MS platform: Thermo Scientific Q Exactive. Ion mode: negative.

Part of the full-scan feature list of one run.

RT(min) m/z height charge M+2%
2.43 288.619 9.3e6 2 -
2.43 253.217 7.4e6 1 -
2.43 447.133 3.7e6 1 -
2.43 241.217 3.6e6 1 -
2.43 277.217 3.5e6 1 -
2.43 511.472 2.7e6 1 8
2.43 535.472 2.0e6 1 -
2.43 270.252 1.7e6 1 -
2.43 328.162 1.3e6 - -
2.43 119.017 1.3e6 - -
2.43 351.220 1.2e6 1 -
2.44 315.254 2.2e6 - -
2.44 283.421 1.2e6 - -
2.45 388.155 3.3e6 1 -
2.45 341.169 1.1e6 - -
2.46 293.175 7.9e6 1 2
2.46 195.139 2.7e6 1 -
2.46 299.201 2.0e6 - -
2.47 227.201 6.8e6 1 -
2.47 343.227 1.1e6 1 -
2.47 297.243 1.8e6 1 -
2.47 223.170 9.9e5 1 -
2.48 83.025 1.1e6 - -
2.49 253.123 1.4e6 1 -
2.49 193.123 1.4e6 1 -
2.49 129.055 1.3e6 1 -
2.49 242.122 2.0e6 1 5
2.49 244.137 1.6e6 - -
2.51 199.170 2.2e6 1 -
2.53 269.212 1.1e6 1 11
2.55 296.617 7.9e6 2 -
2.57 695.311 2.3e6 1 9
2.59 461.249 5.6e6 2 -
2.59 138.019 1.0e6 - -
2.60 171.139 2.4e6 1 -
2.60 923.504 1.7e6 1 24
2.61 270.618 1.2e6 1 -
2.61 155.108 2.2e6 1 -
2.64 165.041 8.2e6 1 7
2.65 157.123 7.7e6 1 -
2.66 149.009 1.3e6 - -
2.66 205.159 7.9e6 1 1
2.66 343.170 3.3e6 1 3
2.67 89.024 9.8e5 - -
2.67 202.090 2.4e6 1 5
2.67 333.091 1.3e6 1 5
2.68 314.078 1.8e6 - -
2.68 313.078 8.7e6 - -
2.68 297.047 1.6e6 - -
2.68 91.022 1.3e6 1 -
2.69 416.022 3.4e6 1 4
2.69 315.075 1.2e6 - -
2.69 189.004 5.2e6 1 -
2.69 117.019 2.5e6 - -
2.69 268.930 2.1e6 1 97
2.69 161.009 1.1e6 - -
2.69 211.134 1.0e6 1 -
2.70 143.107 1.8e6 - -
2.70 417.602 1.5e6 - -
2.70 445.353 2.5e6 1 -
2.71 512.268 1.6e7 1 4
2.71 78.918 1.4e7 - -
2.71 434.265 1.1e7 1 -
2.71 374.245 9.2e6 - -
2.71 417.044 2.2e6 1 -
2.71 117.019 2.0e6 - -
2.71 389.040 1.5e6 - -
2.71 101.024 2.0e6 - -
2.72 89.024 1.6e6 - -
2.72 555.272 6.2e6 1 -
2.72 110.975 3.7e6 - -
2.72 375.249 2.0e6 - -
2.73 437.226 7.0e6 1 103
2.73 101.024 2.3e6 - -
2.73 381.192 1.9e6 1 -
2.73 389.544 1.6e6 1 -
2.73 510.289 1.1e6 - -
2.74 241.056 9.8e5 - -
2.74 336.160 9.8e5 - -
2.74 239.059 1.0e7 - -
2.74 511.304 2.3e6 1 -
2.74 509.289 1.9e6 - -
2.74 311.168 1.2e6 - -
2.74 246.991 1.2e6 - -
2.75 417.322 3.7e8 1 4
2.75 78.918 2.2e7 - -
2.75 507.272 1.5e7 1 -
2.75 248.023 1.0e7 - -
2.75 403.306 5.2e6 1 -
2.75 223.028 4.8e6 1 10
2.75 483.272 3.3e6 1 -
2.75 498.289 2.5e6 1 -
2.75 413.290 1.9e6 1 -
2.75 440.227 1.8e6 - -
2.75 240.058 1.6e6 - -
2.75 695.563 1.5e6 1 -
2.75 179.035 1.5e6 - -
2.75 415.306 1.4e6 1 -
2.75 397.185 1.2e6 1 -
2.75 393.277 1.6e7 1 32
2.75 389.538 5.7e6 1 -
2.75 248.997 4.6e6 1 5
2.75 554.314 1.6e6 1 -
2.76 420.296 2.2e6 1 -
2.76 296.617 1.0e7 1 -
2.76 392.265 1.7e6 - -
2.76 357.301 1.4e6 1 -
2.77 389.044 6.3e6 - -
2.77 231.992 1.2e6 - -
2.77 255.233 6.8e7 1 -
2.77 101.024 2.1e6 - -
2.78 389.291 8.2e8 1 -
2.78 80.916 2.6e7 - -
2.78 78.918 2.2e7 - -
2.78 365.246 1.5e7 1 31
2.78 216.981 1.0e7 1 6
2.78 392.299 3.8e6 - -
2.78 297.118 3.1e6 - -
2.78 126.905 2.3e6 - -
2.78 264.636 2.1e6 2 -
2.78 667.531 1.8e6 - -
2.78 329.270 1.8e6 - -
2.78 95.952 1.3e6 - -
2.78 389.534 5.9e6 1 -
2.78 89.024 1.5e6 - -
2.79 389.053 3.2e6 - -
2.79 389.543 4.8e6 - -
2.79 411.193 4.6e6 1 -
2.79 257.239 1.1e6 - -
2.80 375.275 5.9e6 1 4
2.80 431.301 4.9e6 1 -
2.80 409.195 4.6e6 - -
2.80 110.975 3.1e6 - -
2.80 417.051 1.7e6 - -
2.80 417.588 1.1e6 1 -
2.82 78.919 1.8e7 - -
2.82 361.259 1.7e7 1 -
2.82 155.001 1.7e6 - -
2.82 413.196 1.6e6 1 -
2.82 467.154 1.1e6 - -
2.82 473.217 2.2e7 1 6
2.82 119.017 2.1e6 - -
2.83 528.262 5.8e6 1 -
2.84 263.628 9.9e6 2 -
2.85 268.930 1.1e6 1 102
2.85 94.980 2.6e6 - -
2.85 389.528 1.2e6 1 -
2.86 126.905 2.1e6 - -
2.86 433.316 3.0e6 1 7
2.86 389.544 1.4e6 - -
2.86 445.186 1.0e6 1 -
2.87 445.199 1.3e6 1 -
2.89 512.268 2.1e7 1 -
2.89 87.009 2.8e6 1 -
2.89 514.283 8.8e7 1 4
2.89 165.040 4.1e6 1 7
2.89 225.062 2.4e6 1 7
2.90 461.249 2.4e6 2 -
2.90 491.358 1.4e6 1 -
2.91 158.061 2.5e6 - -
2.92 115.076 2.5e6 1 -
2.93 121.029 4.3e6 1 -
2.93 463.327 3.1e6 1 7
2.93 144.045 7.5e6 1 -
2.94 365.246 1.1e7 1 32
2.94 393.277 4.8e6 1 32
2.94 410.200 2.0e6 1 -
2.95 439.283 1.5e6 1 30
2.96 330.134 1.8e6 2 -
2.96 579.349 1.6e6 - -
2.96 584.383 1.2e6 1 -
2.97 242.176 1.2e6 1 -
2.98 602.346 1.1e7 1 7
2.98 578.346 5.1e6 - -
2.98 580.362 1.8e6 1 -
2.98 530.279 1.5e6 - -
2.98 661.275 9.9e5 1 -
2.98 582.377 1.8e7 1 -
2.98 554.346 1.5e7 1 -
2.98 558.333 1.3e7 1 32
2.98 530.301 1.1e7 1 29
2.98 578.302 8.4e6 1 27
2.98 480.309 5.6e6 1 4
2.98 619.288 5.1e6 1 9
2.98 599.319 4.5e6 1 6
2.98 500.278 4.1e6 1 -
2.98 452.278 3.6e6 1 -
2.98 554.302 3.6e6 1 23
2.98 626.346 2.4e6 1 -
2.98 524.278 2.3e6 1 -
2.98 602.304 1.6e6 1 31
2.98 464.301 1.5e6 1 10
2.98 524.299 1.4e6 1 -
2.98 556.318 1.1e6 1 -
2.99 73.029 1.0e6 - -
2.99 172.040 3.3e6 1 -
2.99 224.067 1.9e6 - -
2.99 204.066 1.1e6 - -
2.99 159.056 1.1e6 1 -
3.00 258.055 1.1e6 1 -
3.01 71.013 1.1e6 - -
3.07 134.894 2.5e6 - -
3.09 141.017 1.6e6 - -
3.12 85.999 1.8e6 - -
3.21 92.928 1.1e6 - -
3.39 840.575 1.4e6 - -
3.39 127.076 1.3e6 - -
3.58 94.980 1.7e6 - -
3.76 126.905 1.4e6 - -
3.88 158.061 1.1e7 - -
3.92 159.064 1.2e6 1 -
3.94 144.045 2.1e6 - -
3.94 255.233 4.3e6 1 2
3.97 80.917 3.1e6 - -
3.97 78.919 2.8e6 - -
4.10 293.176 3.1e6 1 2
4.12 117.019 1.0e6 1 -
4.13 189.004 1.5e6 1 -
4.13 89.024 1.2e6 - -
4.17 248.997 7.9e6 1 -
4.25 157.123 1.7e6 1 -
4.27 143.107 1.1e6 1 -
4.29 512.268 1.2e6 1 -
4.31 87.009 1.4e6 - -
4.32 241.073 3.1e6 1 -
4.32 115.076 9.9e5 1 -
4.33 514.284 2.5e6 1 3
4.35 95.025 1.5e6 1 -
4.38 840.531 1.2e6 1 34
4.39 816.531 1.9e6 - -
4.42 840.575 1.4e6 1 16
4.57 127.076 1.1e6 - -
4.62 254.981 2.0e6 - -
6.73 204.043 1.3e6 - -
6.75 168.066 5.1e6 1 -
6.75 150.056 1.6e6 - -
6.96 329.152 1.1e6 1 -
6.99 293.176 3.3e6 - -
7.17 287.612 2.6e6 2 -
7.17 288.620 2.0e6 2 -
7.18 219.037 3.1e6 - -
7.18 295.609 2.5e6 2 -
7.18 221.034 1.0e6 - -
7.18 582.377 2.4e6 1 7
7.18 602.345 1.3e6 1 6
7.19 512.268 4.6e6 1 -
7.19 500.278 2.9e6 1 3
7.19 602.301 2.8e6 1 27
7.19 296.617 2.0e6 2 -
7.19 554.346 1.9e6 1 6
7.19 514.284 3.1e7 1 4
7.19 480.309 5.3e6 1 5
7.19 524.278 1.9e6 1 -
7.20 558.333 2.2e7 1 32
7.20 530.301 2.0e7 1 32
7.20 578.301 1.4e7 1 31
7.20 554.302 6.5e6 1 25
7.20 599.319 4.8e6 1 7
7.20 619.288 4.6e6 1 9
7.20 452.278 3.6e6 1 4
7.20 556.317 2.2e6 1 -
7.20 524.299 1.5e6 1 16
7.57 279.039 1.3e6 - -
7.67 409.986 1.3e6 - -
7.68 464.986 1.1e6 1 -
7.76 299.985 1.0e6 - -
7.80 250.976 1.4e6 - -
7.81 356.983 2.1e6 - -
7.81 355.984 2.0e6 - -
7.81 330.481 1.9e6 - -
7.81 462.989 1.6e6 - -
7.81 357.981 1.2e6 - -
7.82 195.976 9.3e6 - -
7.82 193.979 7.1e6 - -
7.82 197.973 4.6e6 - -
7.82 248.979 2.1e6 - -
7.82 108.920 1.4e6 - -
7.82 106.923 1.3e6 - -
7.82 246.982 1.3e6 - -
7.82 302.066 3.3e6 - -
7.83 329.483 2.3e6 - -
7.83 328.484 1.9e6 - -
7.84 140.976 1.2e7 - -
7.84 142.973 1.2e7 - -
7.84 70.946 8.1e6 - -
7.84 87.972 7.3e6 - -
7.84 72.943 6.1e6 - -
7.84 89.969 4.8e6 - -
7.84 125.946 2.3e6 - -
7.84 123.949 2.3e6 - -
7.84 331.480 1.2e6 - -
7.84 199.970 1.0e6 - -
7.84 144.970 3.7e6 - -
7.85 303.980 2.0e6 - -
7.85 354.986 1.9e6 - -
7.85 304.063 1.1e6 1 -
7.85 301.983 2.3e6 - -
7.85 74.940 1.2e6 - -
7.92 101.024 2.0e6 - -
7.93 124.991 1.9e6 - -
7.96 92.928 1.5e6 - -
7.96 216.981 1.2e6 - -
7.96 94.925 1.0e6 - -
7.97 100.022 1.7e6 - -
7.98 144.012 1.8e6 1 5
8.00 303.146 2.2e6 1 2
8.02 157.036 2.3e6 - -
8.04 139.984 1.9e6 - -
8.06 122.975 1.7e6 - -
8.07 261.055 2.0e6 1 4
8.07 258.055 1.1e6 1 -
8.08 182.930 3.8e6 1 46
8.08 226.996 2.3e6 1 34
8.09 134.894 1.8e6 - -
8.09 134.047 1.2e6 1 -
8.17 209.949 1.1e7 1 15
8.20 127.076 1.2e6 1 -
8.41 197.808 4.2e6 1 48
8.41 195.811 3.2e6 1 -
8.41 160.842 2.8e6 1 92
8.53 89.024 1.1e7 1 -
8.57 103.040 1.1e7 1 1
8.67 189.040 1.1e7 1 1
8.90 218.103 7.4e7 1 1
8.90 281.099 1.2e7 1 2
8.90 254.080 7.2e6 1 33
8.90 437.213 6.6e6 1 3
8.97 203.082 1.1e7 - -
9.02 204.086 1.4e6 - -
9.08 164.071 6.8e7 1 -
9.08 147.045 2.7e6 - -
9.18 130.039 1.1e6 - -
9.20 130.134 1.1e6 - -
9.25 160.061 3.2e6 1 -
9.32 130.134 1.4e6 - -
9.33 146.966 4.2e6 - -
9.36 116.035 2.1e6 - -
9.37 349.080 3.9e6 1 -
9.39 119.017 2.8e6 - -
9.40 130.039 1.9e6 1 -
9.42 268.122 1.9e6 1 4
9.42 179.038 1.7e6 - -
9.42 201.025 2.4e6 - -
9.42 126.905 1.6e6 - -
9.46 130.039 2.1e6 - -
9.50 128.035 9.2e6 1 -
9.50 146.046 3.3e6 1 -
9.51 237.091 1.8e7 1 5
9.51 187.072 3.3e6 1 -
9.51 337.044 1.3e7 1 2
9.51 360.071 4.3e6 - -
9.51 231.098 2.3e6 - -
9.51 305.045 1.8e6 1 5
9.51 216.099 1.8e6 - -
9.53 130.039 2.5e6 - -
9.56 94.980 1.5e6 - -
9.56 116.928 1.3e6 - -
9.57 134.894 5.5e6 - -
9.57 130.040 2.8e6 - -
9.57 136.891 1.8e6 1 3
9.58 132.091 9.8e5 - -
9.62 130.087 2.3e8 1 -
9.62 212.090 1.7e6 - -
9.64 226.075 1.2e6 1 4
9.65 130.039 3.1e6 - -
9.66 293.176 1.2e6 - -
9.67 148.043 2.4e6 - -
9.78 130.038 1.4e6 - -
9.91 130.135 1.8e6 1 -
9.93 130.040 1.7e6 - -
9.96 130.135 1.7e6 - -
9.96 127.076 1.3e6 1 -
9.98 130.134 1.6e6 1 -
9.99 146.966 3.9e6 - -
9.99 209.949 2.5e6 - -
10.00 130.039 1.7e6 - -
10.12 271.004 1.3e6 1 2
10.12 130.039 1.9e6 - -
10.13 130.134 1.9e6 1 -
10.16 130.134 1.9e6 - -
10.16 125.010 1.2e6 - -
10.16 130.039 1.9e6 1 -
10.16 249.022 1.7e6 1 10
10.18 126.003 2.4e6 - -
10.18 79.957 1.4e6 - -
10.20 124.007 5.3e7 - -
10.20 130.040 1.7e6 - -
10.21 130.135 1.6e6 - -
10.29 130.135 1.1e6 1 -
10.45 148.043 6.3e6 1 -
10.79 176.092 3.7e6 1 1
11.09 180.066 1.2e7 1 -
11.09 146.966 4.7e6 - -
11.27 105.989 1.0e6 - -
11.44 208.985 1.2e6 - -
11.52 141.017 1.2e7 - -
11.54 222.134 1.8e6 1 -
11.57 160.842 3.2e6 1 97
11.57 197.808 1.6e6 - -
11.57 195.811 1.2e6 - -
